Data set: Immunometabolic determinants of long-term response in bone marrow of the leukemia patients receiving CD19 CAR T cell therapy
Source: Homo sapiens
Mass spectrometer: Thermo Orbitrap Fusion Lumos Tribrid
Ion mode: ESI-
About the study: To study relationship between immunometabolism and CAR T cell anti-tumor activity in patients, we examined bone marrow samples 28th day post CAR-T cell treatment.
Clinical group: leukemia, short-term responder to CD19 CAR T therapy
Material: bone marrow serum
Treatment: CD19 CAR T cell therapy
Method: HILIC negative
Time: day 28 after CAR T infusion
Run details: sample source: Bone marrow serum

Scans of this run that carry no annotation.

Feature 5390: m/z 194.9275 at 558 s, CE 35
{"mz": [96.9596,89.0209,113.0208,114.0270,88.0479,88.0146,112.0145], "RelativeIntensity": [100,7,7,5,4,4,3]}

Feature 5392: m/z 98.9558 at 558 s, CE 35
{"mz": [98.9554,81.9527,79.9570], "RelativeIntensity": [100,58,4]}

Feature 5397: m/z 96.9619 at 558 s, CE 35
{"mz": [96.9596,79.9570], "RelativeIntensity": [100,56]}

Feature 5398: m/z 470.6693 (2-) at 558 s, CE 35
{"mz": [470.6674,185.0559,283.1398,128.0347,461.6624,265.1295,397.1827,141.0663,462.1635,452.6573,167.0455,137.0713,609.2260,127.0506,526.1410,178.2944,453.1581,494.1991], "RelativeIntensity": [100,72,69,66,54,47,38,28,20,16,13,11,10,9,8,7,7,7]}

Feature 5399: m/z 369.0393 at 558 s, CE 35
{"mz": [96.9596,194.9267], "RelativeIntensity": [100,13]}

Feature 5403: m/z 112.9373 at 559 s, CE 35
{"mz": [68.9954], "RelativeIntensity": [100]}

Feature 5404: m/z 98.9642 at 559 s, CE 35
{"mz": [81.9527,98.9637,79.9569], "RelativeIntensity": [100,34,7]}

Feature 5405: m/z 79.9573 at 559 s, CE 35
{"mz": [45.3494,56.2747,40.7121,72.0677,61.2776,41.1992,42.6427,41.9321], "RelativeIntensity": [100,98,91,90,88,82,78,73]}

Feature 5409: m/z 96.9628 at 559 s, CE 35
{"mz": [96.9596,79.9569,78.9587], "RelativeIntensity": [100,57,4]}

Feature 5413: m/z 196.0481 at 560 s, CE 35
{"mz": [114.0242,90.0242,115.0304,89.0209,96.9597,113.0180,88.0146,89.0514,98.9555,89.0180,88.0480,90.0271,85.9794,89.0542,43.0124], "RelativeIntensity": [100,51,50,48,47,44,43,43,28,28,25,23,18,18,16]}

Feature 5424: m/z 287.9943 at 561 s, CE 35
{"mz": [59.0134,143.9515,146.1012,112.9851], "RelativeIntensity": [100,2,2,2]}

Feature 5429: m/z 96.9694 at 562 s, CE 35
{"mz": [79.9569,78.9586,76.9696], "RelativeIntensity": [100,77,6]}

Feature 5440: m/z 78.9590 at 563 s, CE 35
{"mz": [78.9586,60.0169,54.8041,63.2620,62.9637,45.0157,51.6489], "RelativeIntensity": [100,11,9,8,8,7,7]}

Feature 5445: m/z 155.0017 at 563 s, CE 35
{"mz": [59.0134], "RelativeIntensity": [100]}

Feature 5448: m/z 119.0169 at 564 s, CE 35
{"mz": [59.0135], "RelativeIntensity": [100]}

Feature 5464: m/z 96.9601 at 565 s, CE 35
{"mz": [78.9586,96.9596,79.9569,76.9696,94.9801], "RelativeIntensity": [100,84,53,7,2]}

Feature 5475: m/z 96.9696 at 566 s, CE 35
{"mz": [78.9586,79.9569,76.9696], "RelativeIntensity": [100,32,8]}

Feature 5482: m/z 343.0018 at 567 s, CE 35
{"mz": [173.9658,64.9521,260.9975,141.9938,86.9340,63.9443,112.9850,68.9953,74.0066,78.9587,283.2631,59.0135,80.8773,132.9619,197.1328,120.0123,122.8389,51.9285], "RelativeIntensity": [100,69,54,44,24,21,20,10,8,6,6,5,3,3,3,3,3,3]}

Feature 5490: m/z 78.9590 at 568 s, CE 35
{"mz": [78.9586,60.0169,61.0178,60.4559,53.7698,48.1475,50.7286,61.4777,62.1743,62.5238,67.8141,71.4613,49.3637,70.9081], "RelativeIntensity": [100,18,10,10,10,10,9,9,9,9,9,9,9,8]}

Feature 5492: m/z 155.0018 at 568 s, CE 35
{"mz": [59.0134], "RelativeIntensity": [100]}

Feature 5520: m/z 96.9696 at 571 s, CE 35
{"mz": [78.9586,79.9569,76.9696,96.9691], "RelativeIntensity": [100,12,7,6]}

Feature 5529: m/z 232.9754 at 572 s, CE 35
{"mz": [59.0134,154.9467,214.9134,172.9572,76.9696], "RelativeIntensity": [100,16,6,5,3]}

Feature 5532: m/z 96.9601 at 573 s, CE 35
{"mz": [78.9586,96.9596,79.9569,76.9696], "RelativeIntensity": [100,16,10,8]}

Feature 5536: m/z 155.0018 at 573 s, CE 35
{"mz": [59.0134], "RelativeIntensity": [100]}

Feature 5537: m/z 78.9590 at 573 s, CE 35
{"mz": [78.9586,60.0169,43.3565,62.9640,56.6001,69.3647,77.4236,67.8541,49.3564,75.5370,47.0674,40.2755,75.1887], "RelativeIntensity": [100,19,11,11,11,11,10,10,9,9,9,9,9]}

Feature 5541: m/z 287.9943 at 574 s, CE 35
{"mz": [59.0134,68.9954,112.9853,125.9413,261.9366,143.9520], "RelativeIntensity": [100,6,3,2,2,2]}

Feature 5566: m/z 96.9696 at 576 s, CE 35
{"mz": [78.9586,76.9696,79.9569,96.9692], "RelativeIntensity": [100,6,6,5]}

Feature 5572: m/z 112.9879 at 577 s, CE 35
{"mz": [68.9954], "RelativeIntensity": [100]}

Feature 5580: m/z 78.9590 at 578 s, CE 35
{"mz": [78.9586,60.0169,69.8323,42.8327,52.8659,75.1060,61.0180,59.0134,71.3308,48.1302,75.0636,42.8111], "RelativeIntensity": [100,17,11,11,11,11,11,11,10,10,10,10]}

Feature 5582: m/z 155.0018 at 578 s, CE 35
{"mz": [59.0134], "RelativeIntensity": [100]}

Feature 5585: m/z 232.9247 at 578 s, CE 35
{"mz": [59.0134,154.9467,214.9133,172.9571,76.9696], "RelativeIntensity": [100,12,4,3,2]}

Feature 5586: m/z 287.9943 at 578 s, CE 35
{"mz": [59.0134,112.9851,174.8029,93.8699], "RelativeIntensity": [100,3,3,2]}

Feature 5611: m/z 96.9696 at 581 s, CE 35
{"mz": [78.9586,96.9691,79.9569,76.9697], "RelativeIntensity": [100,5,5,4]}

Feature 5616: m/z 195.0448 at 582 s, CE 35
{"mz": [114.0241,115.0305,90.0243,89.0513,89.0209,89.0182,113.0179,88.0147,88.0479,89.0541,61.0594,172.8866,59.0135,90.0576,69.0313,101.0083,103.0473,170.9227], "RelativeIntensity": [100,82,70,58,51,39,38,32,24,21,19,19,19,19,18,18,17,16]}

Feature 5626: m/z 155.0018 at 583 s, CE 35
{"mz": [59.0135], "RelativeIntensity": [100]}

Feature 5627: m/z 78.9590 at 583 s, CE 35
{"mz": [78.9586,60.0169,62.3036,62.9639,65.7675,55.1000,66.4534,43.5784,43.6045], "RelativeIntensity": [100,13,12,11,11,11,10,10,10]}

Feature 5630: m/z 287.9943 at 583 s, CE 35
{"mz": [59.0134,143.9510,210.8607,164.0402,229.9752,252.9551,75.9355], "RelativeIntensity": [100,3,2,2,2,2,2]}

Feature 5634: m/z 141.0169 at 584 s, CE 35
{"mz": [59.0134], "RelativeIntensity": [100]}

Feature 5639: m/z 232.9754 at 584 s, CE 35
{"mz": [59.0134,154.9466], "RelativeIntensity": [100,4]}

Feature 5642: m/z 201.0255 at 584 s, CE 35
{"mz": [59.0134,149.6178,149.6190,178.2974,149.6281,149.6072], "RelativeIntensity": [100,4,3,3,3,2]}

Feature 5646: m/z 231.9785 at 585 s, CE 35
{"mz": [59.0134,178.2950], "RelativeIntensity": [100,6]}

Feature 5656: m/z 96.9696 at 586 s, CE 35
{"mz": [78.9586,79.9569,96.9691,76.9697], "RelativeIntensity": [100,6,5,4]}

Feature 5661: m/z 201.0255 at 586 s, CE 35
{"mz": [59.0134,60.0168], "RelativeIntensity": [100,13]}

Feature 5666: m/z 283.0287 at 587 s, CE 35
{"mz": [59.0134,201.0248,157.0349], "RelativeIntensity": [100,27,5]}

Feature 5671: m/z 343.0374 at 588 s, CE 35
{"mz": [59.0134,201.0247,202.0263,157.0350,60.0168,203.0222,158.0363,159.0143], "RelativeIntensity": [100,54,47,6,6,5,4,2]}

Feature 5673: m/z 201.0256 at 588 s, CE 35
{"mz": [59.0135,61.0177,60.0168], "RelativeIntensity": [100,3,3]}

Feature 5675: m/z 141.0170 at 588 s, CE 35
{"mz": [59.0134], "RelativeIntensity": [100]}

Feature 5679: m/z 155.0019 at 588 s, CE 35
{"mz": [59.0134], "RelativeIntensity": [100]}

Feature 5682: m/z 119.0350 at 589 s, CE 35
{"mz": [59.0134], "RelativeIntensity": [100]}

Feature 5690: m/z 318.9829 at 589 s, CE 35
{"mz": [176.9802,59.0136,145.8665,58.9812,253.0528,251.1101], "RelativeIntensity": [100,64,32,28,27,25]}

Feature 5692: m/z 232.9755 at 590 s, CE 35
{"mz": [59.0134], "RelativeIntensity": [100]}

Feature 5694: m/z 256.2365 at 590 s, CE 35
{"mz": [256.2353,68.9954,112.9849,215.0683,90.9418], "RelativeIntensity": [100,88,38,17,13]}

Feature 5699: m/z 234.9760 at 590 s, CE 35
{"mz": [59.0134,87.9825,131.9723], "RelativeIntensity": [100,3,2]}

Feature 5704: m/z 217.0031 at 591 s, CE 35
{"mz": [59.0134,174.9917], "RelativeIntensity": [100,6]}

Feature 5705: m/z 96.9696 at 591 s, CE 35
{"mz": [78.9586,96.9691,79.9569,41.9982], "RelativeIntensity": [100,6,3,2]}

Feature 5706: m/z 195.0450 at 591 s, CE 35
{"mz": [68.9953,89.0208,113.0207,59.0134,114.0271,88.0479,88.0145,112.0145,112.9851,60.0531,89.0543,61.0593,101.0015,90.0274,142.0083,42.0092,68.9318,78.9277], "RelativeIntensity": [100,63,58,53,44,37,30,30,27,19,16,15,14,10,10,9,8,8]}

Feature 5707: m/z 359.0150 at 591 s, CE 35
{"mz": [59.0134,217.0021,174.9918,201.0247,156.9988,273.0250,129.0007,229.0009,171.0112,92.0291], "RelativeIntensity": [100,83,34,33,7,5,5,4,3,3]}

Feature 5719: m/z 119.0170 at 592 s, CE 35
{"mz": [59.0134], "RelativeIntensity": [100]}

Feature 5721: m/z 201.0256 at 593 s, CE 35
{"mz": [59.0134], "RelativeIntensity": [100]}

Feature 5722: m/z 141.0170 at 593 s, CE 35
{"mz": [59.0134], "RelativeIntensity": [100]}

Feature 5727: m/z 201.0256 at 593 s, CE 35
{"mz": [59.0134,60.0168], "RelativeIntensity": [100,12]}

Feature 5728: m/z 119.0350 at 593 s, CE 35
{"mz": [59.0134], "RelativeIntensity": [100]}

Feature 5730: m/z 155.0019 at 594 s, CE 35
{"mz": [59.0134], "RelativeIntensity": [100]}

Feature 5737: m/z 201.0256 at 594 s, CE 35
{"mz": [59.0134,61.0177,60.0168], "RelativeIntensity": [100,3,3]}

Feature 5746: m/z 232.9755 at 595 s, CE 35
{"mz": [59.0134], "RelativeIntensity": [100]}

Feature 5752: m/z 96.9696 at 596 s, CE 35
{"mz": [78.9586,96.9691,79.9569], "RelativeIntensity": [100,4,3]}

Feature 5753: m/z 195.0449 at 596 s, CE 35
{"mz": [68.9954,89.0209,59.0134,113.0208,88.0478,114.0271,88.0146,112.0146,112.9850,60.0532,101.0015,89.0542,61.0593,87.0418,132.9809,60.0199,148.1032,78.0062], "RelativeIntensity": [100,70,55,43,40,36,26,23,23,18,16,15,12,10,9,7,7,6]}

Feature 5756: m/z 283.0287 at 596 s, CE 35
{"mz": [59.0134,201.0247,157.0350,159.0141], "RelativeIntensity": [100,31,6,2]}

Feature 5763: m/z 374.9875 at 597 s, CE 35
{"mz": [59.0134,201.0247,157.0350,232.9741,202.0265,78.9587,217.0020,188.9674,142.0196,159.0147,196.1441,104.9703,172.9755,153.9839,141.9812,191.8123], "RelativeIntensity": [100,91,10,8,5,4,4,3,3,3,3,2,2,2,2,2]}

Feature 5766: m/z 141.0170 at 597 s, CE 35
{"mz": [59.0134], "RelativeIntensity": [100]}

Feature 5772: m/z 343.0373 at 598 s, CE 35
{"mz": [59.0134,201.0247,157.0350,159.0144,178.9595], "RelativeIntensity": [100,89,11,6,5]}

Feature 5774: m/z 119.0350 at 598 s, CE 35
{"mz": [59.0134], "RelativeIntensity": [100]}

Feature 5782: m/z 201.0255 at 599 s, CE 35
{"mz": [59.0134], "RelativeIntensity": [100]}

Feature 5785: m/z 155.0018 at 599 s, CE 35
{"mz": [59.0134], "RelativeIntensity": [100]}
